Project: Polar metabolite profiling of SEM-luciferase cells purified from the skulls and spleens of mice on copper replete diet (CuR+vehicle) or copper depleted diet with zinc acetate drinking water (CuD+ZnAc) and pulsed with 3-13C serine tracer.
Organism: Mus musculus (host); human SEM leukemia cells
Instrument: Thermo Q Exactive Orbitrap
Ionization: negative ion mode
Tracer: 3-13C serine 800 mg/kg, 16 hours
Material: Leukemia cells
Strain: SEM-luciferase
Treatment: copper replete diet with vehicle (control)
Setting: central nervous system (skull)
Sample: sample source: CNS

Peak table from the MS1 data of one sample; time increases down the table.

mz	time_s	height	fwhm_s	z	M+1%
139.040	665	1.5e5	8	-	-
237.078	665	1.3e5	14	-	-
279.000	665	1.2e5	12	-	-
322.046	666	1.0e6	16	-	-
365.038	666	8.6e5	16	-	-
385.064	666	3.2e5	24	-	-
197.912	666	3.2e5	49	-	-
375.039	666	2.9e5	36	-	-
249.062	666	2.7e5	22	-	-
425.075	666	2.6e5	32	-	-
522.080	666	2.1e5	8	-	-
143.035	666	1.9e5	17	-	-
558.114	666	1.9e5	9	-	-
175.062	666	1.8e5	24	-	-
91.040	666	1.7e5	27	-	-
236.106	666	1.7e5	15	-	-
127.040	666	1.4e5	12	-	-
476.074	666	1.3e5	8	-	-
80.965	667	2.1e6	122	-	-
380.017	667	1.3e6	17	1	16
426.071	667	1.1e6	24	1	20
285.026	667	8.0e5	16	-	-
541.087	667	5.1e5	23	-	-
232.010	667	3.5e5	30	-	-
189.505	667	3.4e5	15	-	-
175.034	667	2.9e5	15	-	-
201.005	667	2.6e5	17	-	-
337.043	667	2.5e5	37	-	-
257.031	667	2.5e5	34	-	-
187.062	667	2.0e5	60	-	-
287.924	667	2.0e5	39	-	-
124.999	667	1.8e5	6	-	-
130.040	667	1.6e5	27	-	-
110.036	667	1.5e5	10	-	-
399.060	667	1.4e5	9	-	-
203.020	667	1.4e5	6	-	-
91.030	667	1.2e5	7	-	-
483.045	667	1.1e5	10	-	-
163.062	669	2.3e5	49	-	-
299.881	669	1.5e5	16	-	-
153.031	669	1.5e5	52	-	-
247.058	669	1.5e5	5	-	-
395.026	669	1.4e5	20	-	-
123.015	669	1.3e5	13	-	-
227.021	669	1.2e5	12	-	-
185.046	669	1.1e5	9	-	-
82.996	669	1.1e5	8	-	-
270.993	670	2.9e5	23	-	-
394.993	670	1.7e5	27	-	-
180.031	670	1.7e5	35	-	-
94.993	670	1.5e5	15	-	-
347.027	670	1.2e5	10	-	-
157.088	670	1.1e5	7	-	-
305.053	671	8.2e5	20	-	-
407.085	671	3.1e5	14	-	-
337.332	671	2.1e5	35	-	-
160.026	671	1.5e5	16	-	-
201.077	671	1.4e5	24	-	-
382.966	671	1.4e5	19	-	-
304.080	671	1.4e5	10	-	-
205.036	672	9.0e5	12	-	-
288.918	672	7.3e5	83	-	-
390.983	672	6.3e5	13	-	-
259.023	672	5.6e5	16	-	-
261.062	672	2.3e5	58	-	-
158.010	672	2.0e5	64	-	-
454.093	672	1.6e5	16	-	-
643.120	672	1.5e5	8	-	-
451.056	672	1.4e5	10	-	-
139.976	672	1.3e5	9	-	-
313.005	673	3.5e6	15	1	7
286.920	673	1.6e6	139	-	-
279.037	673	9.0e5	14	-	-
289.069	673	2.9e5	13	-	-
440.074	673	2.3e5	12	-	-
423.060	673	2.2e5	10	-	-
277.145	673	1.8e5	44	-	-
271.058	673	1.7e5	5	-	-
143.072	673	1.6e5	37	-	-
389.987	673	1.6e5	9	-	-
393.050	674	1.1e6	14	-	-
312.009	674	8.2e5	16	-	-
441.071	674	6.4e5	14	-	-
929.304	674	3.7e5	14	1	49
392.054	674	2.6e5	15	-	-
455.087	674	1.7e5	8	-	-
427.055	675	1.5e6	12	1	15
193.036	675	4.8e5	20	-	-
485.061	675	3.2e5	7	-	-
200.003	675	2.0e5	13	-	-
298.157	675	1.9e5	16	-	-
113.036	675	1.7e5	19	-	-
505.085	675	1.4e5	16	-	-
409.100	677	1.4e6	21	1	18
236.024	677	1.1e6	13	1	18
464.148	677	1.9e5	13	-	-
170.995	677	1.8e5	13	-	-
868.299	677	1.7e5	20	-	-
101.025	678	4.1e6	5	-	-
134.048	678	3.7e6	14	-	-
391.053	678	7.8e5	23	-	-
381.050	678	6.4e5	29	-	-
365.018	678	5.5e5	12	-	-
426.058	678	3.5e5	12	-	-
304.001	678	2.4e5	8	-	-
766.071	678	2.1e5	9	-	-
140.981	678	2.0e5	9	-	-
313.166	678	2.0e5	39	-	-
136.054	678	1.4e5	20	-	-
744.089	679	2.7e6	14	1	34
304.997	679	6.5e5	10	-	-
198.000	679	4.3e5	16	-	-
263.005	679	3.8e5	19	-	-
441.052	679	1.5e5	10	-	-
371.540	680	3.2e6	13	2	36
265.021	680	1.9e6	22	1	14
306.016	680	1.8e6	12	-	-
245.012	680	4.2e5	16	-	-
254.982	680	3.5e5	12	-	-
224.057	680	2.0e5	27	-	-
277.019	680	1.9e5	5	-	-
108.046	680	1.3e5	28	-	-
110.970	681	1.5e6	14	-	-
321.010	681	4.3e5	10	-	-
175.033	681	3.7e5	12	-	-
221.939	681	2.9e5	13	-	-
235.027	681	2.3e5	23	-	-
349.043	681	2.2e5	24	-	-
291.017	681	2.1e5	17	-	-
148.967	681	1.5e5	15	-	-
177.020	681	1.2e5	23	-	-
200.966	682	1.1e6	12	-	-
298.918	682	6.7e5	12	-	-
132.995	682	5.7e5	12	-	-
272.010	682	4.5e5	16	-	-
263.022	682	3.7e5	15	-	-
233.012	682	2.7e5	17	-	-
290.948	682	2.3e5	7	-	-
312.944	682	2.1e5	12	-	-
128.968	682	1.7e5	14	-	-
240.052	682	1.6e5	24	-	-
171.140	682	1.5e5	15	-	-
228.922	682	1.4e5	13	-	-
210.973	684	2.7e6	15	-	-
148.955	684	2.6e6	10	-	-
273.007	684	1.7e6	17	1	12
289.002	684	1.4e6	17	-	-
186.965	684	1.1e6	15	-	-
204.980	684	4.4e5	10	-	-
202.942	684	3.9e5	10	-	-
166.051	684	2.3e5	66	-	-
165.037	684	1.9e5	7	-	-
423.079	684	1.8e5	28	-	-
150.963	684	1.8e5	9	-	-
266.090	684	1.6e5	16	-	-
320.925	684	1.4e5	9	-	-
96.960	685	3.0e6	16	-	-
201.041	685	1.2e6	15	-	-
209.977	685	6.8e5	15	-	-
465.984	685	6.5e5	16	-	-
175.019	685	3.3e5	19	-	-
261.007	685	3.0e5	9	-	-
322.972	685	2.5e5	17	-	-
399.060	685	1.7e5	19	-	-
256.971	685	1.4e5	8	-	-
510.958	685	1.3e5	13	-	-
182.029	685	1.3e5	7	-	-
281.016	686	8.0e5	21	-	-
270.940	686	7.6e5	17	-	-
201.136	686	7.0e5	21	-	-
155.035	686	3.8e5	19	-	-
318.095	686	2.8e5	10	-	-
143.035	686	2.4e5	22	-	-
149.955	686	1.9e5	7	-	-
233.155	686	1.5e5	12	-	-
212.969	686	1.2e5	7	-	-
288.950	687	1.5e6	19	-	-
335.063	687	3.9e5	24	-	-
187.025	687	3.1e5	69	-	-
208.938	687	3.0e5	14	-	-
125.036	687	2.0e5	59	-	-
289.950	687	1.9e5	9	-	-
309.048	687	1.8e5	16	-	-
279.000	687	1.7e5	15	-	-
386.017	687	1.3e5	10	-	-
348.918	687	1.3e5	7	-	-
82.030	687	1.3e5	16	-	-
588.078	688	2.6e6	13	1	24
215.057	688	8.5e5	17	-	-
293.535	688	7.5e5	13	2	34
203.020	688	5.2e5	10	-	-
633.131	688	4.5e5	13	-	-
156.013	688	1.9e5	31	-	-
269.944	688	1.8e5	15	-	-
110.036	688	1.7e5	27	-	-
113.000	688	1.6e5	32	-	-
421.064	688	1.4e5	13	-	-
166.976	689	4.2e6	12	1	6
303.037	689	1.0e6	16	1	17
614.152	689	7.3e5	10	1	20
